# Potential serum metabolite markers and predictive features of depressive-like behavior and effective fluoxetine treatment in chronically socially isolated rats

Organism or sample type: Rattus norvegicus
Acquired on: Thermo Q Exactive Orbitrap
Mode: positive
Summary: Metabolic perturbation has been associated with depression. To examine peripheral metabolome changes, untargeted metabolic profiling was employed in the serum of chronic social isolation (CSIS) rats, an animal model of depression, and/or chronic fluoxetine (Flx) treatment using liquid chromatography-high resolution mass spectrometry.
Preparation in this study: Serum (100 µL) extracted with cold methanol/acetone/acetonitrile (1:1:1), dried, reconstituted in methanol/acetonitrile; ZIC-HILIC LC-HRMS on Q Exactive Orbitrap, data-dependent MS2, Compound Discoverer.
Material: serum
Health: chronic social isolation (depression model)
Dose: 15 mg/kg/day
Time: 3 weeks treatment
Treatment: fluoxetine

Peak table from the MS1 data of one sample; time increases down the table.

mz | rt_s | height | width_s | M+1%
585.2694 | 334 | 5.1e5 | 17 | 33
128.0703 | 334 | 2.1e5 | 30 | -
225.0059 | 334 | 1.9e5 | 20 | -
127.0863 | 334 | 1.5e5 | 20 | -
145.0493 | 334 | 1.4e5 | 23 | -
257.1124 | 334 | 1.1e5 | 33 | -
202.0528 | 334 | 8.3e4 | 20 | -
394.1699 | 334 | 8.2e4 | 17 | -
476.3724 | 334 | 7.9e4 | 13 | -
184.0365 | 334 | 5.1e4 | 20 | -
256.1093 | 334 | 4.3e4 | 23 | -
201.1675 | 334 | 3.4e4 | 36 | -
197.0918 | 334 | 3.4e4 | 20 | -
258.2060 | 334 | 2.9e4 | 17 | -
165.0908 | 334 | 2.8e4 | 13 | -
436.1773 | 334 | 2.5e4 | 13 | -
186.1119 | 334 | 2.2e4 | 40 | -
256.1750 | 334 | 2.2e4 | 36 | -
162.0546 | 338 | 1.3e6 | 20 | 10
170.1172 | 338 | 2.2e5 | 53 | -
456.4040 | 338 | 1.2e5 | 16 | -
222.1845 | 338 | 6.1e4 | 13 | -
126.0217 | 338 | 6.0e4 | 16 | -
240.1952 | 338 | 4.6e4 | 16 | -
263.0868 | 338 | 4.4e4 | 20 | -
182.0480 | 338 | 4.0e4 | 13 | -
144.0441 | 338 | 3.7e4 | 13 | -
474.3564 | 338 | 2.6e4 | 20 | -
454.3880 | 341 | 3.9e5 | 16 | 24
263.9930 | 341 | 6.0e4 | 20 | -
498.3232 | 341 | 5.8e4 | 23 | -
280.0476 | 341 | 5.0e4 | 20 | -
283.0377 | 341 | 4.6e4 | 16 | -
538.2791 | 341 | 3.4e4 | 20 | -
677.3439 | 341 | 3.4e4 | 16 | -
226.1796 | 341 | 3.0e4 | 17 | -
410.3253 | 341 | 2.6e4 | 20 | -
103.0631 | 341 | 2.3e4 | 26 | -
233.1126 | 344 | 6.3e5 | 23 | 10
452.3722 | 344 | 5.2e5 | 13 | 30
123.0914 | 344 | 1.9e5 | 20 | -
163.0862 | 344 | 1.8e5 | 13 | -
450.3577 | 344 | 1.6e5 | 20 | 30
442.3879 | 344 | 9.1e4 | 13 | -
177.1382 | 344 | 9.1e4 | 13 | -
83.0514 | 344 | 8.8e4 | 16 | -
146.0597 | 344 | 7.4e4 | 16 | -
440.3721 | 344 | 7.3e4 | 13 | -
111.0914 | 344 | 6.9e4 | 26 | -
446.3245 | 344 | 6.2e4 | 13 | -
498.2869 | 344 | 5.5e4 | 23 | -
137.0958 | 344 | 4.2e4 | 23 | -
152.1067 | 344 | 3.6e4 | 132 | -
139.1115 | 344 | 2.6e4 | 26 | -
200.1276 | 344 | 2.5e4 | 23 | -
175.0709 | 344 | 2.2e4 | 13 | -
533.3241 | 348 | 4.5e5 | 20 | 30
84.0806 | 348 | 2.7e5 | 135 | -
200.1641 | 348 | 2.6e5 | 40 | -
480.2764 | 348 | 1.1e5 | 20 | 23
516.2976 | 348 | 9.4e4 | 20 | 28
83.0798 | 348 | 6.6e4 | 23 | -
809.4427 | 348 | 5.3e4 | 16 | -
85.0259 | 348 | 4.6e4 | 20 | -
133.0631 | 348 | 3.7e4 | 76 | -
264.1225 | 348 | 2.6e4 | 23 | -
338.1652 | 351 | 1.1e6 | 26 | 6
213.0589 | 351 | 6.8e5 | 13 | -
414.3565 | 351 | 5.7e5 | 13 | 29
310.1275 | 351 | 3.0e5 | 23 | 15
350.1199 | 351 | 2.2e5 | 23 | 20
208.0963 | 351 | 2.1e5 | 23 | 15
412.3408 | 351 | 2.1e5 | 16 | 36
148.0713 | 351 | 2.0e5 | 16 | -
162.0909 | 351 | 1.0e5 | 26 | -
337.1616 | 351 | 8.5e4 | 20 | -
83.0521 | 351 | 8.4e4 | 23 | -
292.1171 | 351 | 6.0e4 | 30 | -
843.4247 | 351 | 3.5e4 | 13 | -
139.1227 | 351 | 2.7e4 | 23 | -
360.1467 | 351 | 2.7e4 | 17 | -
218.1237 | 351 | 2.2e4 | 13 | -
120.0805 | 354 | 7.5e5 | 33 | -
422.3251 | 354 | 3.1e5 | 17 | 30
127.0499 | 354 | 2.0e5 | 23 | -
105.0427 | 354 | 1.8e5 | 17 | -
85.0275 | 354 | 1.2e5 | 30 | -
278.0320 | 354 | 5.2e4 | 17 | -
223.1437 | 354 | 5.0e4 | 13 | -
82.0331 | 354 | 3.2e4 | 13 | -
191.1022 | 354 | 2.0e4 | 23 | -
396.3098 | 357 | 7.6e5 | 13 | 26
514.2820 | 357 | 4.0e5 | 17 | 36
394.2940 | 357 | 4.0e5 | 17 | 31
209.1281 | 357 | 8.5e4 | 17 | -
386.3253 | 361 | 8.5e5 | 13 | 26
148.0423 | 361 | 7.5e5 | 53 | -
116.0703 | 361 | 6.9e5 | 13 | -
531.3085 | 361 | 6.3e5 | 17 | 32
147.0913 | 361 | 4.3e5 | 13 | -
108.0679 | 361 | 3.9e5 | 255 | 8
102.1275 | 361 | 3.8e5 | 30 | -
118.1224 | 361 | 2.1e5 | 17 | -
181.0789 | 361 | 2.0e5 | 10 | -
195.1224 | 361 | 1.9e5 | 162 | -
807.4286 | 361 | 1.7e5 | 13 | 33
63.2739 | 361 | 1.6e5 | 13 | -
350.2318 | 361 | 1.3e5 | 13 | -
120.0554 | 361 | 1.2e5 | 255 | -
146.1172 | 361 | 1.2e5 | 17 | -
154.1223 | 361 | 1.1e5 | 17 | -
384.3096 | 361 | 9.0e4 | 23 | -
238.1113 | 361 | 8.7e4 | 59 | -
496.2715 | 361 | 6.3e4 | 13 | -
392.2781 | 361 | 5.7e4 | 20 | -
235.0892 | 361 | 5.4e4 | 23 | -
106.0524 | 361 | 5.0e4 | 162 | -
168.1379 | 361 | 4.0e4 | 50 | -
369.3535 | 361 | 3.9e4 | 20 | -
60.0809 | 361 | 3.8e4 | 30 | -
79.9897 | 361 | 3.6e4 | 53 | -
91.9497 | 361 | 3.1e4 | 40 | -
178.1222 | 361 | 2.9e4 | 73 | -
344.2268 | 361 | 2.8e4 | 20 | -
61.0271 | 361 | 2.1e4 | 40 | -
175.1307 | 361 | 2.0e4 | 56 | -
285.3339 | 361 | 2.0e4 | 30 | -
241.0788 | 364 | 8.9e5 | 17 | 8
84.0572 | 364 | 8.2e5 | 49 | -
130.0496 | 364 | 6.8e5 | 17 | -
492.1850 | 364 | 5.3e5 | 13 | -
184.0601 | 364 | 3.6e5 | 17 | -
185.0705 | 364 | 2.8e5 | 13 | -
308.2209 | 364 | 2.3e5 | 10 | -
202.0705 | 364 | 1.2e5 | 17 | -
83.0804 | 364 | 8.5e4 | 33 | -
201.0865 | 364 | 8.1e4 | 13 | -
171.0760 | 364 | 7.9e4 | 17 | -
198.0943 | 364 | 6.7e4 | 16 | -
82.0416 | 364 | 6.3e4 | 169 | -
228.1587 | 364 | 5.4e4 | 33 | -
257.0529 | 364 | 4.5e4 | 13 | -
239.1482 | 364 | 4.3e4 | 69 | -
141.0655 | 364 | 3.9e4 | 20 | -
294.2264 | 364 | 3.6e4 | 106 | -
73.0275 | 364 | 3.5e4 | 23 | -
174.0758 | 364 | 3.4e4 | 30 | -
309.1258 | 364 | 3.2e4 | 66 | -
174.1121 | 367 | 9.6e5 | 20 | 8
128.1067 | 367 | 7.1e5 | 23 | 8
258.1329 | 367 | 3.5e5 | 20 | 17
358.2939 | 367 | 3.4e5 | 13 | -
230.1382 | 367 | 2.5e5 | 20 | -
512.2438 | 367 | 1.5e5 | 13 | -
73.5372 | 367 | 1.3e5 | 20 | -
248.1485 | 367 | 1.2e5 | 20 | -
356.2783 | 367 | 1.2e5 | 13 | -
300.1675 | 367 | 9.8e4 | 20 | -
167.1176 | 367 | 7.1e4 | 13 | -
198.1121 | 367 | 7.1e4 | 26 | -
156.0651 | 367 | 6.6e4 | 20 | -
283.1604 | 367 | 5.6e4 | 23 | -
181.1293 | 367 | 5.5e4 | 23 | -
180.1379 | 367 | 4.9e4 | 13 | -
595.2859 | 367 | 3.9e4 | 16 | -
378.2405 | 367 | 3.8e4 | 26 | -
143.1177 | 367 | 3.5e4 | 30 | -
212.1276 | 367 | 3.4e4 | 33 | -
316.1358 | 371 | 8.6e5 | 20 | 11
342.2628 | 371 | 6.5e5 | 16 | 20
303.0702 | 371 | 1.8e5 | 23 | -
320.1518 | 371 | 1.8e5 | 13 | -
294.1678 | 371 | 1.6e5 | 30 | -
274.1102 | 371 | 1.5e5 | 13 | -
325.0517 | 371 | 1.1e5 | 13 | -
323.1525 | 371 | 1.1e5 | 30 | -
294.1763 | 371 | 1.0e5 | 26 | -
238.0743 | 371 | 6.9e4 | 20 | -
188.1640 | 371 | 6.8e4 | 10 | -
262.1389 | 371 | 6.6e4 | 13 | -
114.1105 | 371 | 6.5e4 | 16 | -
137.0455 | 371 | 4.8e4 | 20 | -
244.1902 | 371 | 4.5e4 | 20 | -
134.1205 | 371 | 4.1e4 | 26 | -
366.2626 | 371 | 4.1e4 | 16 | -
609.2824 | 371 | 3.3e4 | 13 | -
286.1389 | 371 | 2.6e4 | 13 | -
150.0577 | 371 | 2.0e4 | 13 | -
168.1016 | 374 | 5.2e5 | 20 | -
150.0911 | 374 | 2.4e5 | 30 | -
365.1907 | 374 | 1.4e5 | 13 | -
290.1227 | 374 | 1.2e5 | 20 | -
202.1433 | 374 | 5.7e4 | 10 | -
230.1746 | 374 | 5.7e4 | 20 | -
83.0717 | 374 | 4.7e4 | 36 | -
97.0394 | 374 | 3.2e4 | 89 | -
176.1278 | 377 | 1.1e6 | 13 | 7
221.0359 | 377 | 5.7e5 | 16 | 13
120.0805 | 377 | 4.5e5 | 17 | -
193.0411 | 377 | 4.2e5 | 16 | 12
156.1380 | 377 | 3.4e5 | 16 | -
174.1485 | 377 | 1.3e5 | 20 | -
186.0671 | 377 | 7.1e4 | 23 | -
330.2627 | 377 | 6.7e4 | 23 | -
144.1380 | 377 | 4.6e4 | 53 | -
234.0674 | 377 | 4.3e4 | 13 | -
742.5347 | 377 | 3.8e4 | 36 | -
154.0859 | 377 | 3.1e4 | 30 | -
98.0962 | 377 | 2.8e4 | 13 | -
96.0442 | 377 | 2.5e4 | 20 | -
142.0860 | 380 | 1.0e5 | 39 | -
328.2471 | 380 | 7.0e4 | 23 | -
340.2470 | 380 | 6.9e4 | 13 | -
316.2472 | 384 | 1.1e6 | 17 | 16
116.1068 | 384 | 5.8e5 | 20 | 6
84.0805 | 384 | 5.0e5 | 36 | -
348.1211 | 384 | 1.9e5 | 17 | -
314.2314 | 387 | 1.4e6 | 13 | 19
191.0617 | 387 | 5.6e5 | 13 | -
398.0526 | 387 | 4.2e5 | 13 | -
141.0098 | 387 | 3.9e5 | 13 | -
160.0965 | 387 | 2.1e5 | 13 | -
193.0588 | 387 | 1.7e5 | 13 | -
250.1431 | 387 | 1.6e5 | 13 | -
143.0069 | 387 | 1.2e5 | 13 | -
128.0618 | 387 | 1.1e5 | 30 | -
165.0461 | 387 | 7.3e4 | 17 | -
258.2056 | 387 | 5.0e4 | 30 | -
740.5193 | 387 | 3.4e4 | 20 | -
744.5493 | 387 | 3.0e4 | 26 | -
480.2763 | 390 | 1.3e6 | 13 | -
158.1536 | 390 | 9.5e5 | 17 | -
516.2974 | 390 | 8.6e5 | 13 | -
210.0868 | 390 | 2.1e5 | 23 | -
498.2870 | 390 | 1.6e5 | 13 | -
125.1071 | 390 | 1.6e5 | 20 | -
414.4289 | 390 | 1.3e5 | 17 | -
126.0183 | 390 | 5.7e4 | 33 | -
255.0906 | 390 | 3.0e4 | 20 | -
63.5223 | 390 | 3.0e4 | 13 | -
238.0623 | 394 | 1.3e6 | 13 | 13
436.1589 | 394 | 1.0e6 | 13 | 25
84.0572 | 394 | 8.8e5 | 20 | -
342.3356 | 394 | 4.9e5 | 83 | -
358.1847 | 394 | 4.5e5 | 13 | -
157.0604 | 394 | 1.4e5 | 13 | -
111.0550 | 394 | 1.1e5 | 23 | -
97.0758 | 394 | 1.0e5 | 13 | -
172.1326 | 394 | 8.9e4 | 17 | -
171.1376 | 394 | 7.0e4 | 135 | -
458.1654 | 394 | 6.2e4 | 17 | -
156.0417 | 394 | 4.6e4 | 13 | -
85.0395 | 394 | 3.5e4 | 79 | -
60.0558 | 394 | 3.3e4 | 63 | -
167.0692 | 397 | 6.1e5 | 10 | -
149.0455 | 397 | 5.1e5 | 10 | -
242.1743 | 397 | 5.1e5 | 10 | -
220.0811 | 397 | 5.1e5 | 16 | -
142.1224 | 397 | 4.3e5 | 17 | -
223.0514 | 397 | 3.8e5 | 23 | 16
312.1101 | 397 | 3.4e5 | 20 | -
218.1381 | 397 | 3.0e5 | 13 | -
351.0157 | 397 | 2.8e5 | 13 | -
105.0421 | 397 | 2.8e5 | 56 | -
142.0774 | 397 | 2.7e5 | 16 | 14
514.2818 | 397 | 2.4e5 | 10 | -
370.3668 | 397 | 2.3e5 | 80 | 30
172.0963 | 397 | 2.3e5 | 20 | -
531.3085 | 397 | 2.0e5 | 10 | -
188.0702 | 397 | 1.8e5 | 17 | -
289.1537 | 397 | 1.3e5 | 16 | -
83.0803 | 397 | 1.1e5 | 20 | -
328.3201 | 397 | 1.1e5 | 20 | -
181.0410 | 397 | 8.2e4 | 26 | -
248.0216 | 397 | 7.7e4 | 10 | -
208.0599 | 397 | 7.3e4 | 76 | -
165.0275 | 397 | 6.3e4 | 23 | -
188.0913 | 397 | 6.2e4 | 20 | -
122.0598 | 397 | 5.8e4 | 26 | -
206.0481 | 397 | 4.4e4 | 23 | -
140.9912 | 397 | 4.4e4 | 26 | -
96.0572 | 397 | 3.6e4 | 63 | -
214.1433 | 397 | 3.4e4 | 46 | -
238.0823 | 397 | 3.4e4 | 40 | -
238.0748 | 397 | 3.0e4 | 23 | -
124.0584 | 397 | 2.9e4 | 99 | -
120.0805 | 400 | 1.6e6 | 20 | 8
195.0567 | 400 | 1.6e6 | 20 | 13
177.0461 | 400 | 9.8e5 | 16 | 11
224.0945 | 400 | 9.4e5 | 16 | -
166.0530 | 400 | 8.1e5 | 13 | -
205.0410 | 400 | 7.0e5 | 16 | 25
456.3306 | 400 | 5.0e5 | 13 | -
200.1640 | 400 | 4.6e5 | 23 | -
139.1188 | 400 | 4.4e5 | 20 | -
151.0306 | 400 | 4.4e5 | 20 | -
358.1121 | 400 | 4.1e5 | 13 | -
64.0158 | 400 | 3.8e5 | 20 | -
182.0808 | 400 | 3.4e5 | 13 | -
222.0675 | 400 | 3.1e5 | 16 | -
138.9947 | 400 | 2.8e5 | 30 | -
167.0560 | 400 | 2.6e5 | 13 | -
115.0540 | 400 | 2.2e5 | 20 | -
312.2160 | 400 | 2.0e5 | 23 | -
140.0702 | 400 | 2.0e5 | 13 | -
176.1131 | 400 | 1.9e5 | 20 | -
83.0512 | 400 | 1.9e5 | 20 | -
129.1043 | 400 | 1.8e5 | 20 | -
163.0304 | 400 | 1.8e5 | 33 | -
139.0499 | 400 | 1.7e5 | 23 | -
153.0276 | 400 | 1.5e5 | 20 | -
213.9823 | 400 | 1.5e5 | 23 | -
141.0695 | 400 | 1.5e5 | 23 | -
236.0831 | 400 | 1.2e5 | 30 | -
116.0618 | 400 | 1.0e5 | 23 | -
167.0448 | 400 | 9.6e4 | 36 | -
257.1124 | 400 | 9.6e4 | 20 | -
144.0805 | 400 | 9.3e4 | 20 | -
180.0214 | 400 | 8.8e4 | 30 | -
122.0267 | 400 | 8.5e4 | 20 | -
179.0253 | 400 | 8.4e4 | 16 | -
152.0258 | 400 | 8.3e4 | 33 | -
117.0696 | 400 | 7.2e4 | 20 | -
192.0861 | 400 | 6.5e4 | 20 | -
103.0540 | 400 | 6.0e4 | 20 | -
117.0737 | 400 | 5.1e4 | 76 | -
251.0476 | 400 | 4.9e4 | 20 | -
238.0798 | 400 | 4.9e4 | 27 | -
326.3771 | 400 | 3.6e4 | 119 | -
125.0707 | 400 | 3.6e4 | 76 | -
219.1738 | 404 | 1.5e6 | 10 | -
144.9819 | 404 | 1.5e6 | 112 | -
74.0599 | 404 | 1.3e6 | 23 | 3
201.0865 | 404 | 1.3e6 | 13 | 12
184.0635 | 404 | 1.3e6 | 13 | -
159.0761 | 404 | 1.0e6 | 13 | -
216.1589 | 404 | 7.8e5 | 17 | -
213.1228 | 404 | 7.2e5 | 16 | 13
158.1172 | 404 | 4.0e5 | 17 | -
188.1277 | 404 | 3.1e5 | 23 | -
127.0387 | 404 | 1.6e5 | 47 | -
303.0701 | 404 | 1.5e5 | 40 | -
88.1118 | 404 | 1.4e5 | 30 | -
181.9878 | 404 | 1.2e5 | 30 | -
130.1224 | 404 | 1.1e5 | 10 | -
114.0548 | 404 | 1.1e5 | 20 | -
126.0217 | 404 | 1.0e5 | 13 | -
172.9559 | 404 | 1.0e5 | 16 | -
162.0757 | 404 | 9.9e4 | 20 | -
205.0967 | 404 | 9.5e4 | 13 | -
141.1131 | 404 | 8.9e4 | 73 | -
69.0447 | 404 | 8.4e4 | 33 | -
323.1526 | 404 | 7.0e4 | 20 | -
435.2046 | 404 | 6.5e4 | 20 | -
186.0587 | 404 | 6.0e4 | 17 | -
83.0432 | 404 | 5.4e4 | 53 | -
182.0088 | 404 | 5.4e4 | 89 | -
212.1487 | 404 | 4.7e4 | 116 | -
180.9893 | 404 | 4.6e4 | 36 | -
306.0995 | 404 | 4.3e4 | 20 | -
168.1226 | 404 | 4.0e4 | 37 | -
136.1118 | 404 | 3.7e4 | 66 | -
251.1847 | 404 | 3.3e4 | 169 | -
382.3304 | 404 | 3.2e4 | 40 | -
102.0677 | 404 | 3.1e4 | 33 | -
286.2004 | 407 | 5.0e5 | 13 | -
271.0917 | 407 | 2.5e5 | 13 | -
322.0913 | 407 | 9.3e4 | 13 | -
201.9905 | 407 | 5.5e4 | 53 | -
216.0684 | 407 | 4.8e4 | 49 | -
169.9768 | 407 | 3.8e4 | 36 | -
302.2140 | 410 | 1.3e6 | 13 | -
84.0805 | 410 | 1.0e6 | 26 | -
274.2004 | 410 | 5.3e5 | 13 | 12
804.5885 | 410 | 3.1e5 | 10 | -
274.1100 | 410 | 1.4e5 | 13 | -
105.0431 | 410 | 1.3e5 | 23 | -
152.0702 | 410 | 8.4e4 | 37 | -
780.5878 | 414 | 1.1e6 | 13 | 43
748.5256 | 414 | 9.1e5 | 13 | 54
776.5565 | 414 | 7.6e5 | 13 | 48
778.5716 | 414 | 6.0e5 | 13 | 51
458.1770 | 414 | 2.6e5 | 17 | 47
806.6022 | 414 | 2.3e5 | 13 | 48
808.6182 | 414 | 2.2e5 | 17 | 45
533.3244 | 417 | 1.4e6 | 14 | 27
724.5257 | 417 | 1.3e6 | 14 | 45
300.1983 | 417 | 1.2e6 | 10 | 16
83.0518 | 417 | 1.9e5 | 30 | -
792.5520 | 417 | 1.5e5 | 17 | -
272.1849 | 417 | 1.4e5 | 20 | -
627.5332 | 420 | 1.5e6 | 17 | 43
298.1137 | 420 | 5.3e5 | 14 | -
887.5617 | 420 | 5.2e5 | 20 | 48
274.1827 | 420 | 5.1e5 | 10 | -
262.1278 | 420 | 4.7e5 | 20 | 10
766.5362 | 420 | 4.4e5 | 17 | 47
286.1521 | 420 | 3.5e5 | 20 | -
160.0965 | 420 | 1.6e5 | 20 | -
890.5724 | 420 | 1.5e5 | 17 | 44
